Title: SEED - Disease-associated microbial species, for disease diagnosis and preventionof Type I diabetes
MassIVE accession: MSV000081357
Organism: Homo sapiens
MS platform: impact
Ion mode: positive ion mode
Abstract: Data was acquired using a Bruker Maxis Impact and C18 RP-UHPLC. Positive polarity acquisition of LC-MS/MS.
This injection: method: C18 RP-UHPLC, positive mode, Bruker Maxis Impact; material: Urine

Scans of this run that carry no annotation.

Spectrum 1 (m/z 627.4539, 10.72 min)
317.1757 = 100 | 447.2961 = 42 | 389.2542 = 36 | 625.5098 = 30 | 505.3395 = 28 | 563.3808 = 28 | 621.4259 = 26 | 496.3352 = 23 | 175.1351 = 22 | 438.2924 = 21 | 409.2698 = 20 | 467.3119 = 18 | 380.2491 = 18 | 318.1786 = 15 | 438.7943 = 15 | 624.0381 = 15 | 622.4261 = 13 | 351.2307 = 13

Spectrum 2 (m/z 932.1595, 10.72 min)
932.1589 = 100 | 505.3411 = 1 | 930.6520 = 1 | 621.4271 = 1 | 563.3821 = 1 | 157.1218 = 1 | 737.5161 = 1

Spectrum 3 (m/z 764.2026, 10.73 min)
764.2020 = 100 | 699.4999 = 9 | 700.5021 = 5 | 745.1862 = 4 | 744.8513 = 3 | 745.5234 = 2 | 226.9543 = 2 | 761.5677 = 2 | 467.3155 = 2 | 409.2710 = 2 | 496.3321 = 1 | 438.2918 = 1 | 628.7667 = 1 | 760.8615 = 1 | 761.7809 = 1 | 554.3784 = 1 | 745.8525 = 1 | 525.3607 = 1 | 762.5635 = 1 | 175.1353 = 1 | 419.2559 = 1 | 629.1008 = 1

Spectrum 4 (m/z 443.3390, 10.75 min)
443.3387 = 100 | 389.1723 = 7 | 179.0699 = 6 | 441.3254 = 4 | 333.1107 = 4 | 315.1017 = 4 | 259.0390 = 3 | 287.1061 = 2

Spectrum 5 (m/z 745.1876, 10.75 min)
745.1910 = 100 | 419.2574 = 13 | 743.5367 = 7 | 699.4987 = 6 | 741.5277 = 6 | 742.5323 = 5 | 265.9643 = 5 | 675.5007 = 5 | 700.5093 = 4 | 676.5180 = 3 | 703.5233 = 3 | 629.1039 = 3 | 226.9556 = 3 | 701.5048 = 3 | 420.2605 = 2 | 628.7653 = 2 | 742.4751 = 2 | 461.2856 = 2 | 629.4343 = 2 | 742.6074 = 2 | 158.9658 = 2 | 729.2526 = 2

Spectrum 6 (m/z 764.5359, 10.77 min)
764.5367 = 100 | 745.1875 = 2 | 699.5004 = 2 | 761.5474 = 1 | 438.2954 = 1 | 744.8575 = 1 | 226.9554 = 1 | 745.5243 = 1 | 525.3577 = 1 | 467.3140 = 1 | 554.3835 = 1 | 737.5111 = 1 | 496.3358 = 1 | 762.5758 = 1 | 700.5068 = 1 | 583.3981 = 1 | 157.1252 = 1 | 496.8419 = 1 | 447.2979 = 1 | 117.0922 = 1 | 762.5311 = 1 | 745.8629 = 1

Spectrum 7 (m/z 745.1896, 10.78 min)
745.1880 = 100 | 419.2584 = 23 | 743.5198 = 12 | 675.4977 = 10 | 741.5327 = 8 | 699.5058 = 7 | 226.9554 = 6 | 742.5486 = 6 | 420.2637 = 5 | 700.4952 = 5 | 265.9614 = 4 | 703.5273 = 3 | 676.5035 = 3 | 742.4930 = 3 | 629.1127 = 3 | 701.5213 = 3 | 742.0251 = 2 | 741.8518 = 2 | 327.2338 = 2 | 421.2654 = 2 | 129.9881 = 2 | 563.3838 = 2

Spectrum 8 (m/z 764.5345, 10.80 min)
764.5367 = 100 | 745.1901 = 1 | 699.5024 = 1 | 419.2572 = 1 | 226.9532 = 1 | 496.3354 = 1 | 409.2701 = 1 | 438.2888 = 1 | 525.3574 = 1 | 389.2527 = 1 | 701.5138 = 1 | 525.8615 = 1 | 744.8541 = 1 | 447.2971 = 1 | 554.3792 = 1 | 761.5109 = 1 | 762.5704 = 1 | 117.0900 = 1 | 700.5011 = 1 | 761.5579 = 1 | 467.3129 = 1 | 496.8351 = 1

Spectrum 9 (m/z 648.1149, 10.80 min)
337.1078 = 100 | 628.7695 = 86 | 648.1143 = 77 | 629.1023 = 77 | 629.4370 = 35 | 629.7713 = 15 | 338.1131 = 14 | 645.5045 = 10 | 630.1048 = 5 | 361.2362 = 5 | 226.9528 = 4 | 646.5205 = 4 | 318.1805 = 4

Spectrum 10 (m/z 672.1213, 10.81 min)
672.1219 = 100 | 385.2391 = 72 | 629.1054 = 48 | 669.5154 = 46 | 670.5247 = 31 | 628.7635 = 31 | 648.4494 = 27 | 419.2575 = 26 | 629.4388 = 19 | 333.1690 = 19 | 648.1133 = 18 | 670.4827 = 17 | 386.2402 = 16 | 129.9882 = 12 | 648.7787 = 12 | 226.9540 = 11 | 387.2484 = 9 | 629.7707 = 9 | 389.2353 = 9 | 265.9672 = 8 | 647.7859 = 7 | 158.9641 = 6

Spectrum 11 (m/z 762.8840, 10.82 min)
699.5016 = 100 | 525.3600 = 79 | 759.5714 = 68 | 496.3353 = 63 | 226.9543 = 55 | 760.5571 = 51 | 438.2953 = 51 | 554.3797 = 44 | 409.2721 = 40 | 419.2591 = 39 | 737.5150 = 33 | 438.7940 = 32 | 467.3109 = 31 | 351.2238 = 30 | 679.4622 = 28 | 117.0918 = 26 | 380.2526 = 26 | 700.5040 = 25 | 745.1940 = 23 | 744.0024 = 23 | 563.3839 = 23 | 525.8495 = 22

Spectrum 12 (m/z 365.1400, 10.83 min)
365.1397 = 100 | 90.9777 = 22 | 158.9667 = 11 | 243.1018 = 5 | 226.9543 = 5 | 105.0354 = 1

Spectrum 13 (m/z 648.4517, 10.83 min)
648.4506 = 100 | 337.1084 = 48 | 629.1041 = 28 | 628.7671 = 28 | 629.4391 = 14 | 629.7719 = 6 | 338.1105 = 6 | 645.5026 = 4 | 628.7068 = 2

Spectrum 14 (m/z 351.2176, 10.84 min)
351.2172 = 100 | 349.2002 = 28 | 90.9777 = 8 | 333.2059 = 8 | 80.9509 = 5

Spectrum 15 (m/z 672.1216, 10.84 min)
648.1152 = 100 | 672.1259 = 92 | 648.4517 = 90 | 385.2393 = 61 | 629.1036 = 39 | 669.5110 = 30 | 648.7833 = 29 | 629.4393 = 26 | 628.7715 = 26 | 670.5200 = 19 | 265.9670 = 18 | 386.2408 = 16 | 333.1708 = 15 | 226.9542 = 13 | 649.1226 = 12 | 129.9880 = 11 | 361.2038 = 11 | 647.8008 = 10 | 669.4628 = 10 | 647.4387 = 9 | 158.9656 = 9 | 389.2354 = 9

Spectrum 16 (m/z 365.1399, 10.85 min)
365.1404 = 100 | 90.9774 = 25 | 158.9650 = 14 | 226.9541 = 6 | 243.1006 = 6 | 105.0346 = 3 | 363.1881 = 1

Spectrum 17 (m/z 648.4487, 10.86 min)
648.4501 = 100 | 337.1084 = 26 | 628.7683 = 13 | 629.1037 = 11 | 629.4358 = 6 | 338.1115 = 3 | 629.7746 = 2 | 645.5042 = 1 | 447.3004 = 1

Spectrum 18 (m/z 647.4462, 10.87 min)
337.1084 = 100 | 647.4471 = 52 | 629.1019 = 50 | 628.7678 = 48 | 629.4378 = 23 | 338.1082 = 8 | 645.4934 = 8 | 629.7714 = 5 | 438.2931 = 5 | 447.2963 = 5 | 644.4429 = 4 | 318.1786 = 4 | 644.5036 = 4 | 389.2547 = 4 | 563.3762 = 4 | 409.2673 = 4 | 621.4203 = 3 | 226.9519 = 3 | 467.3125 = 3 | 496.3337 = 3 | 317.1745 = 3 | 333.2095 = 3

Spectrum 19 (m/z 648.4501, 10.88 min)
648.4496 = 100 | 337.1083 = 12 | 628.7676 = 6 | 629.1020 = 5 | 629.4348 = 3 | 338.1118 = 2 | 629.7683 = 1 | 645.4821 = 1 | 505.3401 = 1 | 380.2479 = 1 | 389.2563 = 1

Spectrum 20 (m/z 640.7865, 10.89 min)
638.4344 = 100 | 638.1010 = 81 | 638.7681 = 53 | 639.1035 = 23 | 380.2531 = 15 | 317.1762 = 14 | 438.2932 = 13 | 409.2686 = 12 | 389.2544 = 12 | 447.2967 = 11 | 467.3121 = 11 | 638.9570 = 8 | 186.1252 = 7 | 409.7755 = 7 | 496.3362 = 7 | 525.3535 = 7 | 622.6757 = 7 | 357.2822 = 6 | 638.5573 = 6 | 438.7957 = 6 | 622.4406 = 5 | 313.2054 = 5

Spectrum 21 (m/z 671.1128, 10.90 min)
648.4503 = 100 | 648.1149 = 94 | 648.7831 = 68 | 649.1192 = 24 | 649.4541 = 10 | 647.7869 = 5 | 226.9519 = 4 | 647.4475 = 4 | 265.9659 = 4 | 628.7706 = 4

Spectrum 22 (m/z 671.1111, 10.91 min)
648.4501 = 100 | 648.1154 = 92 | 648.7835 = 66 | 649.1198 = 37 | 649.4543 = 11 | 647.4457 = 4 | 647.7820 = 4 | 226.9544 = 3

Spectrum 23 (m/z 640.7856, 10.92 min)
638.4349 = 100 | 638.0988 = 70 | 638.7664 = 54 | 639.1060 = 28 | 438.2909 = 23 | 409.2699 = 20 | 317.1736 = 16 | 389.2530 = 16 | 380.2495 = 15 | 467.3112 = 14 | 409.7728 = 13 | 638.9572 = 12 | 438.7980 = 12 | 525.3551 = 12 | 380.7540 = 11 | 447.2925 = 10 | 496.3380 = 9 | 117.0914 = 9 | 351.2278 = 9 | 554.3770 = 8 | 496.8390 = 8 | 505.3372 = 8

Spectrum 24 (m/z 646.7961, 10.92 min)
337.1076 = 100 | 317.1752 = 20 | 628.7619 = 17 | 447.2996 = 16 | 629.1058 = 15 | 643.4957 = 15 | 563.3835 = 13 | 467.3139 = 12 | 438.2901 = 12 | 389.2549 = 12 | 409.2712 = 11 | 629.4372 = 10 | 621.4233 = 9 | 644.5046 = 9 | 496.3341 = 7 | 554.3716 = 7 | 380.2480 = 7 | 505.3393 = 7

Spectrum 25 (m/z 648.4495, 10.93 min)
648.4495 = 100 | 337.1081 = 3 | 447.2953 = 1 | 628.7657 = 1

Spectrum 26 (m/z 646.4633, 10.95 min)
337.1076 = 100 | 389.2551 = 42 | 505.3383 = 38 | 438.2924 = 38 | 317.1753 = 37 | 447.2961 = 36 | 563.3820 = 32 | 643.5043 = 31 | 467.3150 = 31 | 380.2501 = 28 | 409.2695 = 27 | 621.4264 = 24 | 117.0914 = 23 | 496.3326 = 22 | 525.3553 = 18 | 554.3774 = 18 | 644.5030 = 18 | 438.7971 = 16

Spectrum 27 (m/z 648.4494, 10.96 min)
648.4492 = 100 | 337.1074 = 2

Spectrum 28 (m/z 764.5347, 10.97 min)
764.5355 = 100 | 226.9546 = 1 | 525.3574 = 1 | 496.3370 = 1 | 467.3131 = 1 | 409.2701 = 1 | 438.2898 = 1 | 701.5182 = 1

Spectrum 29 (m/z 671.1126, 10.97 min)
648.4490 = 100 | 648.1154 = 94 | 648.7850 = 67 | 649.1175 = 32 | 649.4528 = 11 | 649.7853 = 3

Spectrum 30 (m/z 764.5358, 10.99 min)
764.5354 = 100 | 467.3134 = 1 | 226.9535 = 1 | 496.3380 = 1 | 438.2913 = 1 | 761.5674 = 1 | 648.1195 = 1 | 648.4476 = 1
